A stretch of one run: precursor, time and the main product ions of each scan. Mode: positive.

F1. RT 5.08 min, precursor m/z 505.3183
95.049 16
119.084 14
121.098 12
125.098 16
131.088 23
135.080 20
164.080 20
185.136 19
279.160 16
317.173 99
318.174 39
349.197 16
359.077 12
371.221 12
383.255 15
441.289 15
487.346 14
503.305 100

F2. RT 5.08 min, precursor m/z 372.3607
95.087 6
99.096 4
145.103 4
163.116 5
191.087 4
195.155 5
200.153 4
208.140 6
209.044 4
211.203 10
229.131 5
245.138 5
250.022 5
268.265 100
269.267 33
270.268 11
301.179 5
331.165 6

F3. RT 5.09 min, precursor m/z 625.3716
97.099 5
107.086 8
125.097 11
153.091 6
171.101 7
189.118 5
211.093 48
212.096 6
227.129 15
415.231 5
437.215 100
437.277 5
438.219 21
439.222 6
455.222 6
622.362 5
623.310 9
623.376 6

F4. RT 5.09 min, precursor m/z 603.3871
97.100 12
107.086 10
125.096 35
153.092 24
171.101 47
189.115 9
227.128 100
228.131 16
245.140 9
379.209 13
397.222 40
398.225 23
415.233 57
416.239 11
549.306 9
567.312 10
585.331 11
603.383 18

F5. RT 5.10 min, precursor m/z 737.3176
137.059 55
145.064 52
151.073 52
177.052 87
183.096 51
184.074 41
195.130 48
217.043 44
227.127 68
367.216 47
407.241 43
441.205 42
543.201 100
733.429 46
733.483 76
734.445 43
735.427 88
735.491 62

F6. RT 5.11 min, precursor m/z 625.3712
97.099 9
107.087 5
125.096 19
126.099 7
171.102 12
211.095 42
212.098 7
227.128 22
228.133 4
251.128 5
397.218 5
415.231 8
423.198 7
437.214 100
438.215 28
439.221 5
623.289 4
623.385 4

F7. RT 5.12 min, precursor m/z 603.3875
97.101 17
107.085 14
125.097 47
153.092 23
171.102 59
172.102 8
227.128 100
228.130 11
245.139 12
379.210 7
397.221 46
398.222 13
415.232 49
416.232 21
567.317 9
585.322 11
601.352 8
603.385 16

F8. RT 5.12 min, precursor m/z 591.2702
105.069 18
115.061 14
131.051 16
137.059 100
151.110 15
175.078 37
203.108 25
205.050 76
227.129 17
229.044 16
247.060 24
249.147 17
277.174 17
307.178 16
407.208 24
437.216 23
573.357 15
589.350 23

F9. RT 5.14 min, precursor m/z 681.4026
99.041 29
119.086 37
139.114 30
159.082 32
163.109 35
184.071 40
211.095 40
227.128 29
267.121 67
305.181 52
337.233 44
437.216 49
438.222 29
483.293 31
493.245 100
679.314 39
679.362 39
679.400 61

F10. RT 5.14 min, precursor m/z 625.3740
107.085 42
111.085 26
125.094 41
147.116 21
150.086 22
157.089 22
171.101 37
211.094 95
227.127 45
249.111 22
267.120 22
275.176 19
351.215 23
415.228 21
437.213 100
438.220 69
469.241 31
623.343 48

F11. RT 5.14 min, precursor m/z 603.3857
97.101 14
107.084 21
119.084 15
125.096 33
135.082 23
139.075 14
153.092 22
171.101 71
172.107 14
185.120 16
227.128 100
397.221 44
415.231 46
416.238 17
567.317 16
585.331 30
601.367 28
603.382 55

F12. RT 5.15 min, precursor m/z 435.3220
94.077 46
105.076 34
121.040 47
121.099 35
132.042 37
132.072 32
156.072 33
160.092 39
201.153 37
230.182 34
265.148 33
279.151 34
360.306 35
394.668 35
417.268 63
418.299 44
433.212 35
433.261 100

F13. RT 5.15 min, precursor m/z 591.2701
119.085 14
137.058 100
145.065 16
149.060 22
151.077 23
152.077 15
160.053 17
174.068 17
175.077 31
189.089 16
205.050 34
227.125 14
247.060 22
267.134 15
337.232 23
401.224 15
589.325 28
589.395 18

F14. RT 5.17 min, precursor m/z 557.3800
113.058 57
125.095 48
131.085 45
149.093 47
161.096 53
163.109 48
179.085 51
193.118 48
195.109 48
199.149 46
209.145 63
210.092 60
221.152 50
261.112 59
277.177 100
293.210 53
335.221 81
555.315 45

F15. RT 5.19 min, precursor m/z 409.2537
99.903 49
105.072 43
119.082 34
134.056 36
147.079 39
158.992 34
163.083 36
163.136 49
179.112 41
188.124 39
219.205 36
227.061 38
234.079 46
283.929 36
295.207 36
333.162 37
353.198 35
407.240 100

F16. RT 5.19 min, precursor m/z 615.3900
117.078 34
121.105 39
125.098 32
143.090 35
227.126 100
239.124 81
319.191 37
331.181 32
349.201 34
378.211 39
409.212 38
439.236 49
503.314 36
547.374 32
561.313 32
612.308 32
612.348 49
613.353 49

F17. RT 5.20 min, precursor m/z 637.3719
105.069 29
123.080 25
149.094 28
175.108 27
199.148 36
227.128 44
229.155 26
321.203 54
325.176 27
337.112 24
337.225 25
398.227 24
449.218 58
581.252 25
619.390 24
634.360 40
635.379 100
637.381 54

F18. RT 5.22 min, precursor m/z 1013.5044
121.060 44
131.071 52
145.101 47
169.101 62
171.104 59
209.130 33
227.124 38
231.118 37
392.231 32
443.260 36
593.289 35
653.275 47
713.316 35
833.355 51
893.377 63
893.457 37
953.397 100
954.404 36

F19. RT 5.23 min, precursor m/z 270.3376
91.054 11
103.048 12
107.083 12
117.066 10
118.965 10
127.150 11
134.069 13
147.015 15
156.094 14
156.175 17
157.095 11
158.192 100
159.195 19
191.172 12
195.035 10
196.111 12
210.877 15
224.060 12

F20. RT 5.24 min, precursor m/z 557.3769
93.067 43
121.102 48
135.082 45
145.099 59
149.092 50
155.080 47
171.101 54
203.107 44
225.160 68
245.143 72
282.179 43
331.192 55
333.166 58
359.167 45
371.190 58
411.244 56
459.214 56
555.348 100

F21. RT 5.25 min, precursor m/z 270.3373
98.977 27
112.931 31
117.068 31
145.035 27
146.856 27
154.830 29
156.176 29
158.153 31
158.189 100
167.192 31
173.134 27
174.939 24
183.093 36
197.043 29
210.138 31
219.767 25
237.045 29
268.168 26

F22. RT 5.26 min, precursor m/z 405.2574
84.939 48
98.985 48
110.059 52
110.976 55
133.099 49
144.055 58
179.098 55
183.101 49
206.150 56
216.095 54
247.134 54
249.142 100
267.049 59
275.198 55
281.105 89
299.125 58
309.210 49
335.187 49

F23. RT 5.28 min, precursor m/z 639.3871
93.070 41
107.086 39
125.095 50
135.081 37
147.078 35
163.114 36
185.114 37
211.098 42
227.125 35
268.155 40
395.197 32
419.236 35
451.230 41
597.377 52
636.385 38
636.397 40
637.313 48
637.367 100

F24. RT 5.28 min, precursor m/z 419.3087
73.005 72
123.084 70
125.095 58
136.087 69
142.995 58
159.112 59
163.123 63
171.123 58
189.099 61
192.105 61
237.112 68
261.141 100
279.161 64
303.157 78
331.215 59
361.223 60
417.223 84
417.264 74

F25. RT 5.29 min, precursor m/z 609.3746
149.094 35
183.108 37
197.129 41
211.089 45
213.108 37
227.129 49
229.123 37
265.138 41
267.126 40
375.203 37
419.199 35
421.221 46
435.226 41
439.234 42
606.322 35
606.391 77
607.325 100
607.371 64

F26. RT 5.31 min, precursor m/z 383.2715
56.048 8
91.051 8
93.054 8
105.073 8
109.028 25
128.064 8
158.098 9
165.091 100
166.096 14
170.105 9
174.104 9
193.125 10
195.083 9
199.139 9
201.159 9
208.137 9
247.203 10
291.189 8

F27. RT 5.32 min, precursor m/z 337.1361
94.975 29
105.036 100
131.880 29
149.056 33
154.081 28
160.990 37
161.098 30
161.996 31
164.070 26
164.978 42
173.017 27
175.097 27
175.147 35
194.115 28
204.129 28
263.080 32
327.917 31
335.260 26

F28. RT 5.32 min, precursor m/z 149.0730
46.011 7
50.984 6
67.900 4
86.057 4
90.876 5
104.052 4
105.001 5
105.033 100
105.963 4
106.036 21
135.832 3

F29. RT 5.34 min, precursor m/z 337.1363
105.032 100
105.072 45
106.034 31
109.107 32
121.024 35
123.040 35
147.994 40
149.070 33
150.062 34
157.115 42
160.995 33
161.994 53
173.093 36
179.001 50
181.052 32
197.018 36
205.127 38
335.169 31

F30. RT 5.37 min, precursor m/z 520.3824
103.056 10
105.068 11
107.084 9
119.083 12
121.063 9
125.000 20
147.079 11
165.128 14
184.074 100
185.078 10
191.104 10
209.117 11
219.099 19
249.144 9
333.198 11
345.234 10
349.168 10
518.312 20

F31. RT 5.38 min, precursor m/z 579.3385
155.011 10
194.125 10
211.097 10
215.126 10
265.137 10
265.182 9
267.156 27
279.160 10
335.181 11
337.103 100
338.107 20
339.249 10
379.208 10
393.229 10
576.322 10
577.328 35
577.370 30
579.347 25

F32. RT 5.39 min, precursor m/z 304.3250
56.924 16
90.969 14
91.054 55
105.074 14
109.905 12
113.041 13
120.899 13
139.042 15
158.098 13
159.105 12
162.127 13
183.115 12
212.237 100
212.264 28
213.141 12
213.245 39
217.011 12
288.197 14

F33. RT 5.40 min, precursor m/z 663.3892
107.089 18
109.067 15
121.101 14
171.099 21
184.079 15
211.096 18
219.097 14
249.109 100
265.158 13
333.203 15
337.107 19
349.201 21
351.210 14
437.215 46
475.232 62
476.237 28
660.360 21
661.392 27

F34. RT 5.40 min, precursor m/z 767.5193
125.098 25
163.110 23
171.104 22
227.128 36
249.110 25
265.141 33
351.216 22
353.227 43
354.233 23
367.230 22
411.234 44
437.212 44
579.347 75
580.356 54
749.430 32
764.427 23
764.484 37
765.423 100

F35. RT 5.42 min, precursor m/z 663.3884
105.071 35
107.084 38
121.101 36
167.104 41
169.102 53
211.092 32
227.127 55
249.112 90
253.135 33
333.202 37
349.198 55
437.210 55
438.220 45
475.231 71
477.272 47
660.380 61
661.316 47
661.390 100

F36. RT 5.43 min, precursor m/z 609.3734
137.092 39
149.096 29
157.100 32
211.093 33
227.126 35
245.144 29
291.145 29
337.101 50
338.115 29
339.256 28
399.235 37
407.226 32
421.218 42
437.207 31
439.240 31
606.364 48
606.410 35
607.374 100

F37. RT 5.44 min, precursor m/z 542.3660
109.064 38
119.084 33
146.980 41
147.119 47
184.069 38
191.106 28
227.122 38
233.158 39
256.942 28
305.174 50
317.176 55
333.195 38
337.268 32
391.202 33
430.263 34
483.246 100
484.250 74
527.336 38

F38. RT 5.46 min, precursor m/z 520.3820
98.983 3
104.106 15
105.110 4
107.084 5
109.100 4
125.000 27
166.062 4
184.074 100
185.074 7
217.156 3
258.105 5
259.119 3
267.148 4
337.275 3
405.259 3
503.333 3
517.315 7
518.312 5

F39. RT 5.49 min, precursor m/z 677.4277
107.088 11
119.087 14
125.095 12
131.083 12
133.102 11
171.109 19
211.091 11
213.118 11
249.144 13
333.199 14
337.229 11
365.134 14
422.213 11
515.319 100
516.327 27
559.320 14
675.352 21
675.411 18

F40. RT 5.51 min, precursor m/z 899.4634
117.071 41
121.099 42
151.109 42
179.085 42
223.138 63
263.125 43
265.074 39
277.197 52
337.222 39
338.226 49
434.280 49
539.260 46
659.297 41
719.316 44
779.347 52
839.362 100
897.459 44
897.520 50

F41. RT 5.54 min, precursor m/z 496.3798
95.085 7
98.107 7
98.982 14
119.084 10
123.080 11
125.001 38
147.081 7
153.098 7
161.095 9
166.064 10
183.961 8
184.073 100
185.076 8
186.105 7
227.125 7
287.201 7
404.330 8
493.307 10

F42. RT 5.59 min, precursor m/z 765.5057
119.084 34
121.103 43
151.079 35
171.104 41
195.105 37
211.096 43
227.130 46
293.221 36
351.209 66
437.213 100
479.255 34
485.233 35
547.309 34
577.328 61
579.343 55
581.338 35
763.419 50
763.454 55

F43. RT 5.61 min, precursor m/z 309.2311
62.978 10
95.052 12
107.081 11
110.038 12
123.043 88
128.060 13
132.065 13
137.061 11
153.026 10
165.090 65
166.096 17
180.114 15
193.122 100
194.127 32
204.137 10
212.161 10
237.119 12
263.215 16

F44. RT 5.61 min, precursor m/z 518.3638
82.093 12
104.105 46
145.057 11
146.981 23
184.069 15
233.082 16
245.187 17
313.280 42
314.273 13
361.205 13
361.235 14
401.229 17
459.247 100
460.248 36
461.262 12
501.333 15
515.355 16
516.292 16

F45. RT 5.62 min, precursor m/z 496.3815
98.985 4
104.107 15
105.109 2
109.104 2
111.081 2
125.000 40
125.095 1
147.121 2
166.063 7
184.035 2
184.074 100
185.077 8
186.077 2
258.109 3
313.274 4
478.330 3
479.337 2
494.314 1

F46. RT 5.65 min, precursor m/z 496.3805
65.077 4
98.984 9
104.107 16
107.095 3
109.103 5
124.999 35
166.062 17
184.074 100
185.076 19
193.120 5
258.106 3
291.193 3
313.275 5
314.283 6
343.222 3
478.327 7
479.322 6
494.309 4

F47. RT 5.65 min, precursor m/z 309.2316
97.931 9
108.019 8
109.028 17
115.973 7
116.057 7
119.045 7
121.063 7
123.047 12
147.081 7
165.090 100
166.095 12
166.868 9
168.067 7
175.113 7
180.148 8
193.120 23
207.039 8
245.190 7

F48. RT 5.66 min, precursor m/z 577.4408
123.042 37
159.118 27
175.146 24
205.121 24
247.131 28
267.161 28
275.125 35
289.184 25
291.195 36
307.090 44
333.218 28
335.167 29
337.196 30
349.195 24
419.285 41
420.285 29
449.261 28
575.341 100

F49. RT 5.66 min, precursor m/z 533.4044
121.111 13
125.060 15
147.044 19
175.144 16
223.136 13
225.092 13
261.105 19
263.157 15
291.194 13
319.164 17
321.211 18
349.183 13
389.238 17
417.227 19
468.067 13
515.368 14
531.283 14
531.363 100

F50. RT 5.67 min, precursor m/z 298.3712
105.029 21
148.090 21
152.113 23
156.171 22
157.174 21
158.190 81
163.139 22
167.040 23
177.028 30
179.141 22
184.204 22
184.998 20
186.223 100
187.224 21
197.012 27
248.988 20
283.085 24
295.679 20

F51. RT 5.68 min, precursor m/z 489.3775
123.080 100
133.103 62
152.125 57
157.101 60
158.827 58
177.133 57
184.074 63
187.149 56
221.167 60
227.131 69
233.088 60
245.141 74
249.195 58
282.169 59
329.257 59
385.317 61
487.243 88
487.301 97

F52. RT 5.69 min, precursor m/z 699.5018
107.086 39
137.091 39
161.094 40
173.133 39
211.097 43
227.130 52
249.108 56
289.174 36
333.212 43
501.313 35
511.340 100
512.352 39
680.411 43
681.429 35
682.423 51
683.397 44
696.424 37
697.416 93

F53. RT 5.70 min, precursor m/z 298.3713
49.901 31
95.091 37
105.069 90
128.064 33
154.998 42
158.188 64
165.090 34
181.014 35
183.032 33
185.033 37
186.220 100
187.242 32
207.014 32
207.103 44
227.088 35
233.237 37
244.226 37
255.059 32

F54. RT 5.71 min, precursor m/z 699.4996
125.094 92
157.101 60
227.127 87
233.112 54
249.113 55
275.205 59
402.245 63
405.261 54
441.252 59
462.256 58
475.223 62
477.279 56
493.323 85
511.338 95
512.337 100
513.325 62
696.426 83
697.420 87

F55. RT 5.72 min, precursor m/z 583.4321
108.092 35
121.102 41
145.098 28
153.149 27
181.137 28
205.118 38
211.095 42
215.164 28
223.123 28
227.132 34
260.137 28
339.240 37
344.177 31
345.210 49
387.213 34
395.283 27
538.847 28
581.362 100

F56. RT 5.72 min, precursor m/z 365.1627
115.048 78
121.100 86
125.095 100
131.087 93
137.103 84
149.024 91
158.113 78
161.995 86
167.094 95
175.142 86
190.046 79
201.870 83
209.134 93
253.303 79
261.193 81
284.298 81
311.329 90
363.355 79

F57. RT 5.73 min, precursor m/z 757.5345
171.100 41
193.084 46
227.131 49
243.119 35
353.222 37
365.131 72
366.141 38
366.207 37
415.200 42
415.241 34
417.250 100
419.287 49
443.246 33
473.263 36
501.326 34
753.468 51
754.458 50
755.454 63

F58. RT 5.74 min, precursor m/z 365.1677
46.910 38
105.031 100
106.061 40
108.053 55
131.086 41
149.096 45
161.098 40
163.072 54
167.107 45
168.113 47
197.015 46
260.127 45
286.179 47
313.142 42
317.110 39
329.207 47
363.219 69
363.249 62

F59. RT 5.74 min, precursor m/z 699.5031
125.096 31
168.108 37
169.097 33
171.099 33
195.113 34
199.146 34
209.113 33
333.207 33
357.197 57
361.200 71
361.228 51
365.132 59
511.338 56
682.445 35
695.442 31
696.390 39
696.431 48
697.416 100

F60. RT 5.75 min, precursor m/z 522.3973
95.058 9
98.982 11
104.105 18
109.102 10
124.999 22
133.100 12
159.110 13
177.121 12
184.074 100
185.071 20
186.079 9
245.140 10
281.174 9
311.180 10
407.250 11
505.333 9
519.322 22
520.331 14

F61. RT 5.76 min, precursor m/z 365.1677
105.034 51
105.066 100
107.048 44
112.035 44
121.098 45
133.106 47
147.119 44
155.110 54
163.077 56
192.083 44
205.110 50
209.116 48
219.131 44
249.173 45
293.730 61
302.108 45
308.141 46
347.190 50

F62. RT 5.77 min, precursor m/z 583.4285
123.084 10
124.991 9
145.100 11
151.042 10
157.070 11
185.012 9
193.120 9
208.151 11
249.224 16
295.180 9
365.138 17
387.228 9
395.272 15
402.740 9
481.298 9
527.339 13
580.350 18
581.361 100

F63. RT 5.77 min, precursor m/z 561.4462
107.085 44
125.094 30
129.070 30
137.135 34
191.103 39
211.131 29
227.127 100
245.140 73
291.196 30
319.204 34
345.208 46
347.219 30
419.244 57
446.256 28
447.271 29
526.381 32
559.325 67
559.355 66

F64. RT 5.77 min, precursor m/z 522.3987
119.086 18
147.119 30
166.067 25
177.134 17
179.109 17
184.070 99
204.174 17
205.138 17
219.137 24
227.061 27
244.139 18
259.172 17
293.222 23
337.194 22
363.222 21
405.150 17
519.333 100
520.338 41

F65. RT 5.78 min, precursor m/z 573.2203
105.033 60
109.029 40
149.064 33
163.109 52
171.104 36
209.131 35
227.124 40
233.080 81
247.142 32
249.142 32
305.129 29
365.128 46
381.093 100
382.099 34
401.220 32
451.137 57
452.142 41
571.359 69

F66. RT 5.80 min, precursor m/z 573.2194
151.115 75
153.093 53
178.099 68
187.114 68
227.131 89
231.150 56
233.079 65
237.229 53
267.149 52
273.147 57
281.158 67
346.183 60
382.095 100
385.232 87
451.125 73
461.250 59
515.330 54
571.353 73

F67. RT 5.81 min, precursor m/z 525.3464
95.081 66
115.155 67
145.031 64
149.059 94
149.094 64
151.087 63
156.094 59
165.086 82
217.125 60
220.192 68
222.123 59
227.163 70
235.205 60
237.072 62
245.148 68
260.178 62
319.198 77
523.342 100

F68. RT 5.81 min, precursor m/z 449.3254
105.080 56
132.957 48
151.074 75
168.064 60
202.136 47
236.164 48
240.116 59
253.103 53
266.188 52
275.212 58
289.185 49
321.199 48
327.290 52
333.206 100
333.271 54
334.204 83
447.275 90
449.330 63

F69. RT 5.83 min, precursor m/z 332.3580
59.000 9
91.054 33
91.075 8
92.111 8
93.069 8
115.054 7
118.082 7
133.842 8
161.138 9
164.047 7
165.082 8
170.110 7
174.117 9
175.118 11
193.976 8
231.098 7
240.269 100
241.273 12

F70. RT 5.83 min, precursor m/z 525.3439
105.032 36
125.062 55
131.002 37
147.084 48
147.120 36
176.130 39
179.101 35
191.181 35
194.123 40
209.134 42
211.172 40
269.195 35
335.211 45
363.226 50
365.133 46
397.224 46
496.525 36
523.325 100

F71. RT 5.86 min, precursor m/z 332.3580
91.055 22
105.030 12
117.051 13
131.079 14
133.102 9
143.002 11
153.056 9
157.105 12
176.117 14
197.099 10
198.058 13
208.987 14
212.237 13
240.225 9
240.269 100
241.274 34
274.227 12
315.191 13

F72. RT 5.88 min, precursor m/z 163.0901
54.026 5
61.025 5
80.059 7
83.089 7
86.090 7
91.011 6
92.086 8
105.034 100
106.038 24
120.096 5
122.159 8
146.067 5

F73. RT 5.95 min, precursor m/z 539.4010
111.113 27
147.118 42
168.106 27
171.095 28
172.129 37
173.134 28
177.118 34
239.113 27
243.137 28
251.136 31
268.121 27
279.238 36
280.082 27
324.157 27
345.181 29
416.240 27
536.311 38
537.336 100

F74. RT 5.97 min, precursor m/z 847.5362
245.144 27
249.148 27
347.093 47
403.241 25
405.137 38
429.171 45
497.307 34
498.315 27
507.282 24
591.228 100
592.233 31
659.357 68
661.354 24
685.410 30
808.007 28
845.500 29
845.544 33
845.552 47

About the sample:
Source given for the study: LapTop
Mass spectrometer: maXis
Study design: 47 runs from 96-well plate positions, measured on a maXis instrument.
Dataset: LapTop v2
Repository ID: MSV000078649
